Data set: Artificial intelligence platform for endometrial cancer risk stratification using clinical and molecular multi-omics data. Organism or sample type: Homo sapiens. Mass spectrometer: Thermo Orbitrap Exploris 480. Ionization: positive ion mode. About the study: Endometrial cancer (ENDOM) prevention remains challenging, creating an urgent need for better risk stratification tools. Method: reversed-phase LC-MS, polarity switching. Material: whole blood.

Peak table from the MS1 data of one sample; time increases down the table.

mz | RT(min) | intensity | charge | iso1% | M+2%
70.013 | 0.07 | 1.4e6 | - | - | -
88.023 | 0.13 | 4.3e5 | - | - | -
88.023 | 0.16 | 4.2e5 | - | - | -
88.023 | 0.28 | 4.7e5 | - | - | -
81.070 | 0.31 | 9.9e5 | - | - | -
72.937 | 0.31 | 8.3e5 | - | - | -
119.019 | 0.35 | 1.1e6 | - | - | -
104.992 | 0.38 | 3.4e6 | - | - | -
88.023 | 0.43 | 5.5e5 | - | - | -
81.070 | 0.50 | 1.1e6 | - | - | -
79.018 | 0.51 | 2.3e6 | - | - | -
118.123 | 0.51 | 5.4e5 | - | - | -
88.023 | 0.52 | 6.2e5 | - | - | -
420.971 | 0.55 | 1.5e6 | - | - | -
354.940 | 0.55 | 1.1e6 | - | - | -
177.018 | 0.55 | 5.6e5 | - | - | -
176.023 | 0.55 | 4.5e5 | - | - | -
70.013 | 0.56 | 6.3e6 | - | - | -
158.012 | 0.56 | 4.5e6 | 1 | 7 | -
338.968 | 0.56 | 4.4e6 | - | - | -
290.948 | 0.56 | 4.2e6 | - | - | -
177.007 | 0.56 | 4.2e6 | - | - | -
88.023 | 0.56 | 4.0e6 | - | - | -
177.043 | 0.56 | 3.9e6 | - | - | -
292.986 | 0.56 | 3.8e6 | - | - | -
159.033 | 0.56 | 3.7e6 | - | - | -
158.996 | 0.56 | 3.3e6 | - | - | -
134.996 | 0.56 | 1.9e6 | - | - | -
272.937 | 0.56 | 1.5e6 | - | - | -
72.937 | 0.56 | 1.4e6 | - | - | -
90.948 | 0.56 | 1.3e6 | - | - | -
79.520 | 0.56 | 1.2e6 | - | - | -
198.989 | 0.56 | 1.1e6 | - | - | -
90.526 | 0.56 | 1.1e6 | - | - | -
102.968 | 0.56 | 1.0e6 | - | - | -
159.008 | 0.56 | 9.2e5 | - | - | -
195.018 | 0.56 | 7.7e5 | - | - | -
278.968 | 0.56 | 6.5e5 | - | - | -
282.975 | 0.56 | 5.6e5 | - | - | -
135.033 | 0.56 | 4.1e5 | - | - | -
322.990 | 0.57 | 5.0e6 | 1 | 22 | 13
72.028 | 0.57 | 4.8e6 | - | - | -
240.987 | 0.57 | 4.1e6 | - | - | -
358.999 | 0.57 | 3.2e6 | - | - | -
82.998 | 0.57 | 3.0e6 | - | - | -
401.009 | 0.57 | 3.0e6 | - | - | -
340.988 | 0.57 | 2.8e6 | - | - | -
97.991 | 0.57 | 2.6e6 | - | - | -
341.001 | 0.57 | 2.4e6 | 1 | 18 | 15
71.529 | 0.57 | 2.3e6 | - | - | -
300.024 | 0.57 | 1.3e6 | - | - | -
465.002 | 0.57 | 1.3e6 | - | - | -
297.985 | 0.57 | 1.1e6 | - | - | -
317.017 | 0.57 | 8.8e5 | - | - | -
422.991 | 0.57 | 7.7e5 | - | - | -
424.986 | 0.57 | 7.0e5 | - | - | -
87.004 | 0.57 | 5.6e5 | - | - | -
506.988 | 0.57 | 5.0e5 | - | - | -
99.531 | 0.57 | 4.4e5 | - | - | -
344.022 | 0.58 | 6.2e6 | - | - | -
345.018 | 0.58 | 6.1e6 | - | - | -
303.053 | 0.58 | 5.2e6 | - | - | -
225.009 | 0.58 | 4.0e6 | - | - | -
467.022 | 0.58 | 3.7e6 | - | - | -
266.036 | 0.58 | 3.4e6 | - | - | -
283.000 | 0.58 | 3.1e6 | - | - | -
285.067 | 0.58 | 2.7e6 | - | - | -
443.022 | 0.58 | 2.1e6 | - | - | -
301.010 | 0.58 | 2.1e6 | - | - | -
202.092 | 0.58 | 1.6e6 | - | - | -
265.026 | 0.58 | 1.6e6 | - | - | -
302.057 | 0.58 | 1.4e6 | - | - | -
219.020 | 0.58 | 1.3e6 | - | - | -
284.998 | 0.58 | 1.3e6 | - | - | -
221.016 | 0.58 | 1.0e6 | - | - | -
227.006 | 0.58 | 9.6e5 | - | - | -
285.009 | 0.58 | 9.5e5 | - | - | -
175.045 | 0.58 | 8.6e5 | - | - | -
84.995 | 0.58 | 7.5e5 | - | - | -
176.040 | 0.58 | 5.7e5 | - | - | -
291.973 | 0.58 | 5.5e5 | - | - | -
264.989 | 0.58 | 4.5e5 | - | - | -
125.025 | 0.59 | 6.3e6 | - | - | -
407.014 | 0.59 | 5.5e6 | - | - | -
404.991 | 0.59 | 3.2e6 | 1 | 31 | 17
409.011 | 0.59 | 2.8e6 | - | - | -
408.015 | 0.59 | 2.8e6 | - | - | -
201.097 | 0.59 | 1.3e6 | - | - | -
283.013 | 0.59 | 1.0e6 | - | - | -
167.048 | 0.59 | 9.9e5 | - | - | -
83.999 | 0.59 | 7.2e5 | - | - | -
215.077 | 0.59 | 7.0e5 | - | - | -
141.051 | 0.59 | 5.0e5 | - | - | -
203.113 | 0.60 | 6.3e6 | 1 | 12 | 13
202.056 | 0.60 | 5.2e6 | - | - | -
82.998 | 0.60 | 4.8e6 | - | - | -
83.536 | 0.60 | 4.5e6 | - | - | -
489.018 | 0.60 | 4.4e6 | 1 | 45 | -
486.993 | 0.60 | 4.3e6 | 1 | 36 | -
83.038 | 0.60 | 4.0e6 | - | - | -
181.038 | 0.60 | 3.9e6 | - | - | -
653.016 | 0.60 | 3.0e6 | - | - | -
118.035 | 0.60 | 2.8e6 | - | - | -
181.074 | 0.60 | 2.6e6 | - | - | -
183.011 | 0.60 | 2.6e6 | - | - | -
349.001 | 0.60 | 2.4e6 | - | - | -
180.040 | 0.60 | 2.4e6 | 1 | 19 | -
165.001 | 0.60 | 2.3e6 | - | - | -
571.020 | 0.60 | 2.2e6 | - | - | -
529.010 | 0.60 | 2.0e6 | - | - | -
160.082 | 0.60 | 1.8e6 | - | - | -
180.077 | 0.60 | 1.5e6 | - | - | -
159.050 | 0.60 | 1.2e6 | - | - | -
221.124 | 0.60 | 1.0e6 | - | - | -
182.066 | 0.60 | 1.0e6 | - | - | -
140.056 | 0.60 | 8.6e5 | - | - | -
364.977 | 0.60 | 7.7e5 | - | - | -
204.054 | 0.60 | 6.9e5 | - | - | -
80.034 | 0.61 | 5.1e6 | - | - | -
593.015 | 0.61 | 4.5e6 | - | - | -
83.038 | 0.61 | 4.3e6 | - | - | -
635.024 | 0.61 | 3.9e6 | - | - | -
608.989 | 0.61 | 3.0e6 | - | - | -
123.040 | 0.61 | 2.6e6 | - | - | -
690.993 | 0.61 | 1.8e6 | - | - | -
91.542 | 0.61 | 1.6e6 | - | - | -
138.030 | 0.61 | 1.6e6 | - | - | -
73.532 | 0.61 | 1.4e6 | - | - | -
817.026 | 0.61 | 1.4e6 | - | - | -
117.040 | 0.61 | 1.4e6 | - | - | -
80.532 | 0.61 | 1.2e6 | - | - | -
772.999 | 0.61 | 1.1e6 | - | - | -
502.969 | 0.61 | 8.4e5 | - | - | -
81.033 | 0.61 | 7.0e5 | - | - | -
300.946 | 0.62 | 4.9e6 | - | - | -
136.940 | 0.62 | 4.9e6 | - | - | -
577.015 | 0.62 | 4.4e6 | - | - | -
591.991 | 0.62 | 3.5e6 | - | - | -
218.943 | 0.62 | 3.3e6 | - | - | -
84.081 | 0.62 | 2.6e6 | - | - | -
191.077 | 0.63 | 3.5e6 | - | - | -
361.029 | 0.63 | 2.2e6 | - | - | -
115.087 | 0.65 | 2.8e6 | - | - | -
434.955 | 0.65 | 2.1e6 | - | - | -
576.017 | 0.66 | 5.9e6 | - | - | -
156.077 | 0.66 | 5.0e6 | - | - | -
573.012 | 0.66 | 3.8e6 | - | - | -
398.998 | 0.66 | 2.8e6 | - | - | -
412.963 | 0.67 | 5.4e6 | - | - | -
142.948 | 0.67 | 2.8e6 | - | - | -
180.904 | 0.68 | 4.9e6 | - | - | -
512.908 | 0.68 | 4.6e6 | - | - | -
652.814 | 0.68 | 4.5e6 | - | - | -
594.855 | 0.68 | 3.9e6 | - | - | -
592.858 | 0.68 | 3.9e6 | - | - | -
576.884 | 0.68 | 3.9e6 | - | - | -
528.881 | 0.68 | 3.1e6 | - | - | -
668.788 | 0.68 | 2.9e6 | - | - | -
514.905 | 0.68 | 2.9e6 | - | - | -
636.840 | 0.68 | 2.9e6 | - | - | -
650.818 | 0.68 | 2.9e6 | - | - | -
570.869 | 0.68 | 2.7e6 | - | - | -
536.896 | 0.68 | 2.7e6 | - | - | -
726.746 | 0.68 | 2.6e6 | - | - | -
610.829 | 0.68 | 2.5e6 | - | - | -
588.839 | 0.68 | 2.3e6 | - | - | -
608.832 | 0.68 | 2.3e6 | - | - | -
530.880 | 0.68 | 2.2e6 | - | - | -
654.812 | 0.68 | 2.1e6 | - | - | -
594.910 | 0.68 | 1.8e6 | - | - | -
196.878 | 0.68 | 1.6e6 | - | - | -
596.853 | 0.68 | 1.3e6 | - | - | -
214.006 | 0.68 | 1.1e6 | - | - | -
596.908 | 0.68 | 1.1e6 | - | - | -
654.865 | 0.68 | 1.1e6 | - | - | -
222.889 | 0.68 | 1.1e6 | - | - | -
412.756 | 0.69 | 3.6e6 | - | - | -
278.869 | 0.69 | 2.9e6 | - | - | -
116.891 | 0.69 | 2.8e6 | - | - | -
414.754 | 0.69 | 2.8e6 | - | - | -
296.839 | 0.69 | 2.2e6 | - | - | -
428.730 | 0.69 | 2.1e6 | - | - | -
294.842 | 0.69 | 2.1e6 | - | - | -
430.727 | 0.69 | 1.7e6 | - | - | -
212.839 | 0.69 | 1.3e6 | - | - | -
338.824 | 0.69 | 1.2e6 | - | - | -
224.904 | 0.69 | 1.1e6 | - | - | -
352.801 | 0.69 | 1.1e6 | - | - | -
100.917 | 0.69 | 9.9e5 | - | - | -
336.827 | 0.69 | 8.9e5 | - | - | -
660.769 | 0.69 | 6.3e5 | - | - | -
296.066 | 0.70 | 5.9e6 | - | - | -
207.014 | 0.70 | 4.1e6 | - | - | -
252.858 | 0.70 | 3.8e6 | - | - | -
436.801 | 0.70 | 3.6e6 | - | - | -
420.827 | 0.70 | 2.9e6 | - | - | -
254.855 | 0.70 | 2.9e6 | - | - | -
434.804 | 0.70 | 2.9e6 | - | - | -
280.865 | 0.70 | 2.6e6 | - | - | -
442.875 | 0.70 | 2.3e6 | - | - | -
